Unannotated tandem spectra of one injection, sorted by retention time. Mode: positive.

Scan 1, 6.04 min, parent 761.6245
184.074 707
185.078 68
576.507 53
604.534 21
620.532 80
703.573 999

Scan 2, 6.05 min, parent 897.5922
184.073 171
637.555 76
703.568 999
780.643 57
782.638 186
800.638 104
880.552 20
880.593 45
897.588 381

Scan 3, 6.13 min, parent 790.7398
184.073 43
369.351 999
386.379 22
404.388 315
591.532 27
603.533 82
604.536 112
605.540 645
649.515 60

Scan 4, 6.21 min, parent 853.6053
184.072 27
264.270 97
268.997 25
281.054 27
339.288 58
341.017 35
342.021 26
343.010 24
355.072 66
356.069 55
357.068 72
358.063 41
371.102 46
372.100 49
373.099 40
429.092 34
430.087 23
431.095 26
432.087 23
558.560 70
576.570 219
668.564 61
738.622 999
756.628 281
766.456 24
795.573 67
818.188 44
836.586 485
853.618 206

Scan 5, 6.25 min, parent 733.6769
86.099 35
125.001 93
184.074 999
184.964 37
185.077 416
550.489 22
731.200 125

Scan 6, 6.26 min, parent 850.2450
73.050 11
184.076 36
223.067 52
266.999 39
281.049 80
285.016 9
297.085 34
299.064 9
341.017 85
355.069 361
371.099 257
371.126 14
415.046 7
429.085 178
429.128 11
445.122 155
463.141 8
476.319 8
503.097 64
519.153 17
575.490 17
577.118 26
590.565 9
593.145 13
614.400 9
665.533 28
665.558 23
731.206 15
732.547 22
733.522 10
733.544 27
790.498 20
815.205 182
850.251 999

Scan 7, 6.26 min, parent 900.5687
184.074 122
706.535 999
732.552 141
900.563 260

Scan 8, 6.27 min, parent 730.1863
125.001 24
184.073 999
185.076 77
308.296 34
310.309 21

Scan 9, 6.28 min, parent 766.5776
184.073 282
580.528 21
581.539 26
623.495 82
624.507 148
625.506 999
707.528 28
708.539 84
708.565 35
732.558 33
749.562 31

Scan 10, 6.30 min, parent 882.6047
184.073 31
605.547 999
865.574 127
882.596 313

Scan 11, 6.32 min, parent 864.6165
184.073 107
604.595 21
605.546 43
622.613 41
679.565 42
784.663 25
806.564 999
864.613 206

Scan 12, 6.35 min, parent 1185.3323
605.547 834
606.552 95
790.556 999
791.558 105

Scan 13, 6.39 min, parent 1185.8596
605.549 907
606.552 461
607.556 26
790.557 999
791.560 528
792.563 34

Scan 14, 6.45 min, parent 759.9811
86.098 23
125.000 56
184.073 999
185.076 225
757.135 35

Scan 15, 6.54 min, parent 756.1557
125.001 39
184.073 999
185.071 30
248.227 40
262.253 89
526.460 29
546.541 66
558.517 198
558.538 30
560.544 62
570.512 53
572.469 38
573.492 30
575.478 30
576.529 205
603.527 141
613.550 31
614.522 42
615.534 39
696.462 78
697.469 42
731.597 71
732.544 34
733.542 68
735.563 120
736.595 34
738.580 707
746.571 130
747.553 52
747.573 147
748.564 26
748.579 89
753.565 35
753.597 52
754.118 35
754.533 35

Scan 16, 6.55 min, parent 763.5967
184.072 164
185.075 30
186.077 8
548.541 8
566.546 53
578.522 51
584.559 146
606.552 39
622.524 14
728.595 15
746.608 131
763.596 999

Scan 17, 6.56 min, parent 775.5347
184.072 220
265.249 23
266.253 21
308.303 27
338.303 154
339.289 999
340.291 760
352.277 20
387.287 188
388.261 80
388.289 285
389.263 86
389.303 42
390.305 43
436.280 54
437.282 49
506.286 24
507.294 57
590.557 150
603.537 24
625.512 43
626.525 23
634.524 227
717.568 110
757.527 28
757.554 22
766.534 36
767.538 35

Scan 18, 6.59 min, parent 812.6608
184.073 569
185.076 102
186.079 90
207.999 260
341.304 91
605.550 170
626.529 28
627.530 999
632.623 29
649.622 24
650.626 83
671.479 24
724.519 32
725.483 69
725.511 60
754.582 36
767.551 44
777.581 49
777.610 27
784.583 103
794.642 99
795.607 51
795.626 26

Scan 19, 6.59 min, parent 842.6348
184.075 130
657.579 561
784.581 999

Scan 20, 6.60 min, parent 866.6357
184.074 116
341.305 26
395.351 22
626.519 44
681.578 975
725.550 36
767.532 47
808.579 999

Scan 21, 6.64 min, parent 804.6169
184.073 168
605.548 70
619.564 744
746.568 999

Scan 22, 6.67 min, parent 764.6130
125.002 6
164.008 6
184.073 218
264.271 6
265.270 7
535.525 5
547.528 11
548.527 6
549.534 16
565.527 5
566.537 12
567.551 20
579.524 14
585.562 7
601.523 8
607.566 5
623.498 118
706.530 39
721.475 15
728.594 6
729.591 97
747.604 64
764.611 999

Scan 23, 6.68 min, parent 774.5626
184.074 66
185.076 15
265.253 10
292.300 13
338.305 77
339.289 425
385.273 214
387.288 11
390.276 98
419.252 9
436.280 32
506.286 19
508.282 14
589.554 40
633.520 76
716.550 10
756.540 20
774.557 999

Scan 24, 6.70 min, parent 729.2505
125.000 71
184.072 999
264.267 192
265.271 173
284.291 66
339.289 72
340.283 36
531.517 23
531.537 23
548.531 92
548.549 311
549.537 481
549.559 23
566.523 70
566.544 261
566.595 94
567.549 454
711.575 79
711.601 157
718.569 132
718.591 119

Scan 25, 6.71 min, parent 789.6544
184.073 319
604.535 217
731.604 999
754.609 23

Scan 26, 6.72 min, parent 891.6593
264.269 84
265.273 53
613.608 104
630.615 49
631.620 237
649.630 38
792.665 33
793.670 999
811.681 249
873.629 27

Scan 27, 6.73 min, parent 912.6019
184.073 119
718.573 999
793.672 27
832.658 268
895.648 21
912.598 264

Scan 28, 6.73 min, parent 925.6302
264.269 34
613.607 67
630.614 46
631.619 199
649.629 48
731.603 89
792.666 53
793.672 999
810.674 27
811.681 398
873.625 33
890.642 23
891.637 650
908.658 39

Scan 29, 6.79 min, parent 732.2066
125.000 26
184.074 999
185.077 77
590.522 21
591.526 43
713.598 30
714.600 26

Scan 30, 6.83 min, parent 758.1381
124.999 38
184.074 999
185.078 37
339.292 24

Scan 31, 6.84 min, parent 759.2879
184.074 999
185.077 165
186.081 39
605.557 65
734.568 57
741.617 28
756.549 48
757.532 31
757.561 38

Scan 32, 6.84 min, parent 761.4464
86.098 43
125.001 99
184.073 999
184.852 71
184.963 63
185.076 335
496.337 34
497.341 45
578.519 28
759.146 174

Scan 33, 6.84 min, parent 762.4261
86.098 29
125.001 65
184.074 999
185.076 500
186.078 260
497.341 23
760.145 101

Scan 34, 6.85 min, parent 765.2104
86.095 26
87.101 24
125.002 63
126.004 35
127.005 29
184.073 999
185.077 524
186.079 565
187.079 102
188.074 27
390.290 47
567.556 57
585.564 117
624.508 75
747.618 33
748.613 27
761.589 110

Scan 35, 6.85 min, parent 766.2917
184.073 112
185.072 24
186.076 87
188.083 21
189.084 21
339.288 93
478.336 34
504.343 131
577.532 61
625.515 999

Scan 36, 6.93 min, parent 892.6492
184.074 38
284.293 24
589.543 22
614.621 24
632.630 457
650.641 999
652.531 36
707.593 62
792.671 48
793.556 42
794.677 155
812.692 567
834.599 276
874.617 30
892.640 504

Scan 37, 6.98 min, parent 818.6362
184.073 47
633.577 999
677.546 55
760.580 331

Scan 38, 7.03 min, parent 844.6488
184.073 27
659.593 999
786.597 202

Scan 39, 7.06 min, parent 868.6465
184.073 126
683.593 161
769.555 28
810.597 999

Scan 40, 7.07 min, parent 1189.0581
190.082 26
289.150 89
402.234 29
588.314 51
614.325 50
713.393 40
716.373 35
803.402 44
831.030 37
887.570 49
902.468 46
937.107 99
937.609 47
993.649 92
994.149 46
1014.558 44
1050.188 105
1050.686 48
1087.334 75
1087.671 71
1120.358 323
1120.692 309
1121.025 25
1123.727 78
1124.224 42
1139.364 55
1139.699 56
1161.629 36
1173.258 121
1173.758 76
1177.708 75
1178.046 60
1183.381 999
1183.716 838
1184.045 64
1189.054 69

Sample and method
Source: Mus musculus
Genotype: wild type
Time: 36 weeks of age
Method: QTOF positive mode
Material: sciatic nerve
Strain: BKS (C57BLKS/J)
Treatment: control diet
Dataset: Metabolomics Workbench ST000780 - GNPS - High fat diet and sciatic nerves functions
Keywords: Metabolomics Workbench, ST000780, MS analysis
